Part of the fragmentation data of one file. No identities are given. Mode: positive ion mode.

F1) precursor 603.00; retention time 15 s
STRONG [>10%] | 244.0275	360.1080	407.0704	504.0406	586.0604
WEAK [<10%] | 226.9891	233.0161	261.0145	457.0833	585.0616

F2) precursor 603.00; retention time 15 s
STRONG [>10%] | 244.0253	360.1074	407.0710	504.0414	586.0632
WEAK [<10%] | 226.9923	233.0175	261.0206	457.0837	585.0629

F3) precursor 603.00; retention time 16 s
STRONG [>10%] | 244.0236	360.1070	407.0707	504.0405	586.0625
WEAK [<10%] | 226.9921	233.0178	261.0203	457.0826	585.0640

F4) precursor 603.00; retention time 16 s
STRONG [>10%] | 244.0232	360.1062	407.0706	504.0388	586.0613
WEAK [<10%] | 226.9922	233.0165	261.0200	457.0855	585.0630

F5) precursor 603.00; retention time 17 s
STRONG [>10%] | 244.0224	360.1050	407.0711	504.0367	586.0603
WEAK [<10%] | 226.9915	233.0160	261.0192	457.0848	585.0629

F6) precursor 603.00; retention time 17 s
STRONG [>10%] | 244.0247	360.1050	407.0712	504.0377	586.0607
WEAK [<10%] | 226.9924	233.0154	261.0185	457.0866	585.0645

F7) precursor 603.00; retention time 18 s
STRONG [>10%] | 244.0247	360.1058	407.0723	504.0403	586.0364
WEAK [<10%] | 226.9930	233.0134	261.0206	457.0638	585.0657

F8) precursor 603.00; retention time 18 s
STRONG [>10%] | 244.0246	360.1048	407.0724	504.0394	586.0356
WEAK [<10%] | 226.9932	233.0132	261.0202	457.0632	585.0643

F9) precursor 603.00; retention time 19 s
STRONG [>10%] | 244.0247	360.1051	407.0731	504.0397	586.0354
WEAK [<10%] | 226.9942	233.0146	261.0216	457.0640	585.0652

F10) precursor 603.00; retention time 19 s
STRONG [>10%] | 244.0258	360.1060	407.0728	504.0397	586.0360
WEAK [<10%] | 226.9935	233.0148	261.0227	457.0886	585.0710

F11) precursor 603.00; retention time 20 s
STRONG [>10%] | 244.0251	360.1044	407.0723	504.0388	586.0350
WEAK [<10%] | 226.9919	233.0160	261.0220	457.0859	585.0713

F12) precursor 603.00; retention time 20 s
STRONG [>10%] | 244.0226	360.1019	407.0702	504.0368	586.0320
WEAK [<10%] | 226.9900	233.0148	261.0146	457.0838	585.0684

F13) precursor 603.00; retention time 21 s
STRONG [>10%] | 244.0223	360.1011	407.0698	504.0352	586.0571
WEAK [<10%] | 226.9894	233.0140	261.0147	457.0835	585.0610

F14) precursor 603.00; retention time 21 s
STRONG [>10%] | 244.0220	360.1008	407.0702	504.0344	586.0579
WEAK [<10%] | 226.9897	233.0146	261.0146	457.0841	585.0599

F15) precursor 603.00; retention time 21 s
STRONG [>10%] | 244.0230	360.1013	407.0699	504.0352	586.0588
WEAK [<10%] | 226.9899	233.0136	261.0211	457.0846	585.0599

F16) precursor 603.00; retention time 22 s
STRONG [>10%] | 244.0233	360.1005	407.0696	504.0351	586.0584
WEAK [<10%] | 226.9906	233.0115	261.0143	457.0603	585.0598

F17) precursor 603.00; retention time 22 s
STRONG [>10%] | 244.0244	360.1025	407.0714	504.0372	586.0325
WEAK [<10%] | 226.9934	233.0142	261.0159	457.0622	585.0612

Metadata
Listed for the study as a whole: Serratia, Stenotrophomonas, Pantoea, Xenorhabdus
Acquired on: LTQ Velos
Material: bacterial culture extract
Study: desferrioxamine of bacteria from insects feed in cycads
